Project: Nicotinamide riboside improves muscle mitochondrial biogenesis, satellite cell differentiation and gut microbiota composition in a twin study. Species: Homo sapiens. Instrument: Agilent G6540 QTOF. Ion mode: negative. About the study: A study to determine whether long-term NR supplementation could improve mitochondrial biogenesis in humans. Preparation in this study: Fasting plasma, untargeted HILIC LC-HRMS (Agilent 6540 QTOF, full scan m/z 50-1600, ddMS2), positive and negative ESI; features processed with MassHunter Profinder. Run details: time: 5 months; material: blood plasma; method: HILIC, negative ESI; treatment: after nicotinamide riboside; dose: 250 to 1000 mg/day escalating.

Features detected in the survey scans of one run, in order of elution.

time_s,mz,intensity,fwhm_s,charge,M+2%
208,909.006,1.1e3,11,-,-
208,741.003,1.1e3,21,-,-
208,883.010,1.0e3,26,-,-
208,376.987,1.5e3,3,-,-
208,851.006,1.0e3,18,-,-
209,871.002,1.3e3,20,-,-
209,360.993,1.5e3,30,-,-
209,777.004,1.2e3,13,-,-
210,773.003,1.1e3,24,-,-
211,709.006,1.2e3,4,-,-
211,839.002,1.2e3,75,-,-
211,703.002,1.2e3,18,-,-
211,833.007,1.1e3,21,-,-
212,743.003,1.3e3,16,-,-
212,671.002,1.2e3,17,-,-
213,346.993,1.3e3,19,-,-
213,316.992,1.1e3,6,-,-
213,362.991,1.3e3,19,-,-
213,717.001,1.2e3,23,-,-
214,402.993,1.4e3,14,-,-
214,236.985,1.0e3,8,-,-
214,336.989,1.4e3,9,-,-
214,286.989,1.2e3,15,-,-
215,901.003,1.3e3,44,-,-
215,266.990,1.0e3,4,-,-
216,438.992,1.4e3,7,-,-
216,284.993,1.4e3,11,-,-
216,525.002,1.1e3,7,-,-
217,460.992,1.3e3,11,-,-
217,592.991,1.1e3,4,-,-
217,857.005,1.1e3,32,-,-
217,344.984,1.4e3,8,-,-
217,763.003,1.1e3,17,-,-
218,250.993,1.4e3,34,-,-
218,320.991,1.3e3,5,-,-
218,462.989,1.2e3,6,-,-
218,1033.991,1.1e3,62,-,-
218,410.990,1.1e3,9,-,-
218,702.993,1.0e3,6,-,-
218,666.993,1.0e3,9,-,-
219,118.992,1.3e3,9,-,-
219,282.992,1.3e3,12,-,-
219,887.011,1.1e3,7,-,-
220,605.003,1.3e3,10,-,-
220,579.004,1.2e3,6,-,-
220,709.006,1.2e3,7,-,-
221,446.992,1.2e3,9,-,-
222,745.006,1.2e3,12,-,-
222,679.005,1.2e3,10,-,-
222,415.001,1.2e3,6,-,-
223,197.808,1.2e3,24,-,-
223,817.008,1.1e3,4,-,-
223,322.991,1.1e3,5,-,-
223,731.004,1.1e3,5,-,-
223,841.011,1.0e3,6,-,-
224,743.009,1.4e3,8,-,-
224,568.993,1.2e3,5,-,-
224,831.001,1.1e3,74,-,-
224,649.002,1.3e3,6,-,-
224,719.003,1.2e3,13,-,-
224,703.001,1.1e3,20,-,-
224,357.055,1.1e3,4,-,-
225,259.000,1.3e3,10,-,-
225,629.001,1.2e3,20,-,-
225,330.989,1.1e3,6,-,-
225,240.989,1.1e3,17,-,-
226,787.001,1.3e3,46,-,-
226,917.008,1.0e3,28,-,-
227,334.988,1.3e3,4,-,-
227,769.000,1.1e3,9,-,-
227,813.000,1.0e3,34,-,-
227,278.990,1.0e3,3,-,-
227,697.000,1.4e3,46,-,-
227,118.992,1.4e3,9,-,-
228,705.000,1.4e3,37,-,-
228,827.004,1.1e3,30,-,-
228,291.000,1.2e3,7,-,-
228,606.993,1.1e3,9,-,-
229,807.006,1.2e3,28,-,-
229,791.001,1.1e3,61,-,-
229,662.992,1.1e3,7,-,-
230,392.989,1.4e3,18,-,-
231,717.005,1.1e3,5,-,-
231,328.991,1.0e3,6,-,-
231,733.000,1.3e3,34,-,-
231,520.990,1.2e3,6,-,-
231,725.002,1.0e3,20,-,-
232,420.992,1.5e3,6,-,-
232,416.991,1.5e3,7,-,-
232,336.989,1.3e3,8,-,-
232,242.989,1.2e3,26,-,-
232,212.992,1.1e3,6,-,-
233,751.002,1.3e3,34,-,-
233,753.003,1.2e3,6,-,-
233,759.009,1.1e3,7,-,-
233,855.001,1.0e3,43,-,-
233,354.989,1.4e3,10,-,-
233,444.992,1.3e3,39,-,-
233,819.005,1.1e3,10,-,-
233,679.000,1.1e3,20,-,-
234,170.944,1.2e3,46,-,-
234,362.991,1.1e3,9,-,-
235,398.991,1.2e3,6,-,-
235,661.001,1.1e3,18,-,-
235,797.004,1.0e3,32,-,-
235,394.990,1.5e3,7,-,-
235,192.990,1.1e3,23,-,-
235,785.012,1.0e3,6,-,-
235,881.004,1.0e3,57,-,-
236,897.004,1.2e3,52,-,-
236,877.002,1.1e3,43,-,-
236,736.992,1.0e3,9,-,-
236,749.009,1.0e3,6,-,-
236,262.993,1.5e3,48,-,-
236,508.991,1.5e3,25,-,-
236,761.004,1.1e3,30,-,-
237,649.003,1.2e3,11,-,-
237,664.993,1.2e3,4,-,-
238,765.002,1.5e3,38,-,-
238,771.002,1.2e3,57,-,-
238,725.004,1.0e3,4,-,-
238,272.991,1.0e3,5,-,-
238,669.000,1.3e3,36,-,-
238,807.000,1.3e3,3,-,-
238,607.001,1.2e3,10,-,-
238,644.993,1.2e3,8,-,-
238,825.002,1.1e3,45,-,-
238,312.986,1.0e3,7,-,-
239,857.009,1.0e3,3,-,-
239,494.992,1.4e3,21,-,-
240,883.006,1.1e3,28,-,-
241,743.005,1.2e3,7,-,-
241,310.988,1.0e3,7,-,-
241,993.006,1.0e3,46,-,-
241,454.993,1.4e3,7,-,-
241,556.993,1.4e3,32,-,-
241,366.991,1.4e3,7,-,-
241,342.986,1.3e3,7,-,-
241,336.989,1.3e3,6,-,-
241,717.000,1.3e3,17,-,-
241,741.001,1.2e3,53,-,-
241,278.990,1.1e3,15,-,-
242,487.002,1.3e3,3,-,-
242,526.993,1.3e3,13,-,-
242,801.002,1.3e3,56,-,-
242,478.993,1.3e3,29,-,-
242,627.001,1.2e3,12,-,-
242,476.988,1.1e3,4,-,-
242,875.004,1.0e3,53,-,-
242,316.992,1.4e3,20,-,-
242,480.993,1.4e3,9,-,-
242,841.000,1.1e3,27,-,-
242,242.991,1.0e3,5,-,-
242,885.006,1.0e3,51,-,-
243,693.000,1.3e3,76,-,-
243,719.002,1.3e3,35,-,-
243,691.000,1.2e3,50,-,-
243,799.000,1.2e3,73,-,-
243,703.004,1.1e3,10,-,-
243,845.000,1.1e3,54,-,-
244,773.002,1.2e3,34,-,-
244,847.004,1.2e3,42,-,-
244,783.003,1.2e3,43,-,-
244,274.991,1.4e3,13,-,-
244,769.004,1.4e3,59,-,-
244,931.006,1.1e3,72,-,-
245,601.003,1.3e3,7,-,-
245,795.001,1.2e3,29,-,-
245,933.007,1.2e3,23,-,-
246,751.002,1.2e3,23,-,-
246,811.004,1.1e3,23,-,-
246,744.988,1.1e3,4,-,-
246,644.993,1.3e3,18,-,-
246,777.003,1.2e3,59,-,-
247,368.987,1.5e3,6,-,-
247,657.001,1.3e3,41,-,-
247,392.987,1.3e3,7,-,-
247,837.003,1.0e3,30,-,-
247,304.992,1.3e3,13,-,-
247,859.006,1.0e3,56,-,-
248,815.003,1.4e3,68,-,-
248,739.000,1.2e3,61,-,-
248,162.839,1.1e3,13,-,-
249,597.002,1.3e3,23,-,-
249,893.004,1.1e3,41,-,-
249,787.002,1.1e3,34,-,-
249,895.001,1.0e3,50,-,-
249,473.001,1.4e3,5,-,-
249,665.000,1.4e3,18,-,-
249,731.000,1.3e3,31,-,-
249,431.000,1.2e3,6,-,-
250,701.001,1.5e3,68,-,-
250,737.001,1.3e3,73,-,-
250,594.989,1.3e3,11,-,-
250,823.005,1.3e3,13,-,-
250,697.003,1.1e3,12,-,-
250,889.000,1.1e3,31,-,-
250,779.003,1.1e3,27,-,-
250,879.005,1.1e3,19,-,-
250,702.991,1.1e3,6,-,-
250,538.988,1.4e3,4,-,-
250,747.003,1.3e3,22,-,-
250,675.001,1.3e3,61,-,-
250,707.005,1.3e3,48,-,-
250,392.993,1.2e3,7,-,-
250,763.005,1.2e3,46,-,-
250,851.004,1.2e3,32,-,-
250,855.003,1.1e3,23,-,-
250,829.005,1.1e3,48,-,-
250,877.005,1.0e3,27,-,-
250,915.008,1.0e3,45,-,-
251,557.000,1.4e3,3,-,-
251,733.003,1.4e3,17,-,-
251,677.001,1.4e3,19,-,-
251,699.000,1.4e3,28,-,-
251,789.000,1.2e3,60,-,-
251,744.992,1.1e3,26,-,-
251,911.004,1.1e3,28,-,-
252,410.989,1.4e3,9,-,-
252,259.000,1.2e3,20,-,-
252,949.000,1.0e3,8,-,-
252,679.000,1.4e3,26,-,-
252,527.001,1.3e3,10,-,-
252,727.004,1.2e3,15,-,-
252,254.989,1.1e3,20,-,-
252,821.003,1.1e3,26,-,-
253,637.004,1.5e3,4,-,-
253,364.992,1.4e3,30,-,-
253,474.991,1.3e3,27,-,-
253,625.001,1.3e3,17,-,-
253,595.000,1.3e3,7,-,-
253,659.007,1.2e3,7,-,-
253,757.003,1.1e3,32,-,-
253,753.003,1.1e3,37,-,-
253,735.000,1.1e3,23,-,-
253,599.000,1.4e3,22,-,-
253,711.001,1.3e3,64,-,-
253,781.001,1.3e3,74,-,-
253,833.000,1.2e3,22,-,-
253,793.006,1.1e3,23,-,-
254,336.992,1.4e3,23,-,-
254,322.990,1.4e3,7,-,-
254,242.988,1.4e3,22,-,-
254,629.000,1.3e3,41,-,-
254,634.993,1.2e3,9,-,-
254,841.003,1.1e3,28,-,-
255,643.001,1.2e3,10,-,-
255,362.993,1.1e3,5,-,-
255,651.003,1.1e3,7,-,-
255,717.005,1.0e3,7,-,-
255,238.992,1.0e3,9,-,-
256,592.992,1.0e3,7,-,-
257,793.000,1.0e3,23,-,-
257,907.005,1.0e3,33,-,-
257,627.003,1.2e3,5,-,-
257,392.988,1.1e3,4,-,-
258,633.000,1.4e3,64,-,-
258,909.003,1.1e3,32,-,-
258,731.001,1.1e3,19,-,-
259,316.990,1.3e3,8,-,-
259,342.989,1.2e3,20,-,-
260,402.991,1.4e3,6,-,-
260,286.992,1.2e3,17,-,-
260,456.993,1.4e3,20,-,-
260,583.001,1.2e3,3,-,-
260,330.991,1.2e3,12,-,-
260,256.990,1.2e3,5,-,-
260,252.993,1.1e3,20,-,-
260,687.000,1.0e3,19,-,-
261,765.000,1.3e3,35,-,-
261,617.001,1.3e3,13,-,-
262,476.991,1.2e3,15,-,-
262,530.992,1.2e3,6,-,-
263,346.993,1.4e3,16,-,-
263,655.006,1.1e3,5,-,-
263,785.002,1.2e3,73,-,-
263,414.993,1.1e3,3,-,-
264,503.002,1.3e3,8,-,-
264,643.000,1.2e3,15,-,-
264,298.992,1.2e3,14,-,-
264,362.992,1.2e3,10,-,-
264,392.993,1.1e3,7,-,-
264,975.009,1.1e3,30,-,-
264,304.989,1.5e3,4,-,-
264,552.993,1.4e3,17,-,-
264,412.988,1.2e3,4,-,-
264,751.008,1.1e3,7,-,-
264,797.008,1.0e3,10,-,-
265,92.007,1.3e3,10,-,-
265,496.991,1.3e3,11,-,-
265,803.001,1.1e3,18,-,-
265,632.992,1.1e3,4,-,-
265,844.993,1.0e3,4,-,-
266,587.001,1.3e3,18,-,-
266,827.003,1.1e3,39,-,-
266,955.012,1.1e3,30,-,-
266,594.993,1.5e3,13,-,-
266,605.001,1.4e3,11,-,-
266,531.002,1.3e3,12,-,-
266,613.000,1.3e3,24,-,-
266,582.992,1.3e3,12,-,-
266,486.992,1.3e3,4,-,-
267,394.987,1.3e3,7,-,-
267,278.992,1.1e3,8,-,-
267,761.003,1.1e3,16,-,-
267,720.993,1.1e3,9,-,-
267,650.993,1.1e3,7,-,-
267,380.989,1.1e3,12,-,-
268,354.992,1.5e3,23,-,-
268,292.991,1.4e3,7,-,-
268,609.000,1.4e3,9,-,-
268,667.000,1.1e3,9,-,-
268,601.002,1.4e3,5,-,-
268,252.991,1.3e3,6,-,-
268,416.993,1.3e3,8,-,-
268,412.990,1.2e3,7,-,-
268,442.992,1.2e3,9,-,-
268,921.004,1.2e3,33,-,-
268,825.003,1.0e3,21,-,-
268,342.991,1.0e3,8,-,-
268,691.001,1.0e3,12,-,-
269,280.985,1.4e3,11,-,-
269,597.002,1.2e3,5,-,-
269,697.008,1.1e3,5,-,-
269,330.986,1.4e3,6,-,-
269,418.992,1.3e3,7,-,-
269,616.993,1.2e3,12,-,-
269,499.000,1.1e3,4,-,-
270,487.000,1.3e3,12,-,-
270,733.007,1.1e3,17,-,-
270,715.002,1.1e3,5,-,-
271,506.992,1.4e3,7,-,-
271,699.008,1.3e3,6,-,-
271,430.990,1.2e3,8,-,-
271,723.007,1.2e3,7,-,-
271,280.993,1.1e3,5,-,-
271,627.005,1.1e3,4,-,-
271,651.001,1.1e3,15,-,-
271,743.001,1.1e3,10,-,-
271,304.993,1.3e3,5,-,-
271,747.001,1.2e3,19,-,-
272,444.990,1.4e3,4,-,-
272,520.990,1.2e3,5,-,-
272,256.985,1.1e3,12,-,-
272,697.002,1.1e3,5,-,-
272,925.000,1.1e3,10,-,-
272,366.993,1.0e3,5,-,-
272,394.989,1.3e3,4,-,-
272,567.003,1.1e3,6,-,-
272,573.001,1.1e3,4,-,-
272,594.986,1.1e3,4,-,-
272,286.986,1.1e3,11,-,-
274,314.989,1.3e3,4,-,-
274,514.987,1.0e3,4,-,-
275,1404.745,1.0e3,10,-,-
277,521.911,1.1e3,12,-,-
279,1336.759,1.1e3,9,-,-
281,826.850,1.2e3,12,-,-
282,758.865,1.3e3,12,-,-
282,322.991,1.0e3,4,-,-
283,342.987,1.1e3,2,-,-
284,400.988,1.4e3,5,-,-
285,406.989,1.3e3,4,-,-
285,436.992,1.1e3,13,-,-
285,286.989,1.0e3,12,-,-
286,450.991,1.2e3,9,-,-
286,588.986,1.1e3,12,-,-
286,418.987,1.0e3,9,-,-
286,302.988,1.0e3,14,-,-
286,312.989,1.0e3,17,-,-
287,324.993,1.1e3,15,-,-
287,637.001,1.0e3,6,-,-
288,412.990,1.1e3,18,-,-
288,452.992,1.1e3,7,-,-
288,480.989,1.1e3,13,-,-
289,508.989,1.1e3,8,-,-
289,444.985,1.1e3,9,-,-
289,639.003,1.1e3,6,-,-
290,578.869,1.2e3,12,-,-
290,478.991,1.0e3,13,-,-
291,442.894,1.2e3,10,-,-
291,488.991,1.1e3,24,-,-
291,510.881,1.1e3,10,-,-
292,186.103,1.3e3,36,-,-
292,392.990,1.1e3,15,-,-
292,454.992,1.1e3,5,-,-
293,476.990,1.3e3,12,-,-
293,280.986,1.2e3,9,-,-
293,292.989,1.0e3,10,-,-
294,396.989,1.1e3,10,-,-
295,426.989,1.3e3,16,-,-
296,549.001,1.3e3,7,-,-
296,637.000,1.3e3,11,-,-
296,368.988,1.3e3,6,-,-
296,338.993,1.2e3,18,-,-
296,416.991,1.2e3,13,-,-
296,379.006,1.1e3,6,-,-
297,805.001,1.0e3,19,-,-
299,268.989,1.5e3,16,-,-
299,474.993,1.1e3,13,-,-
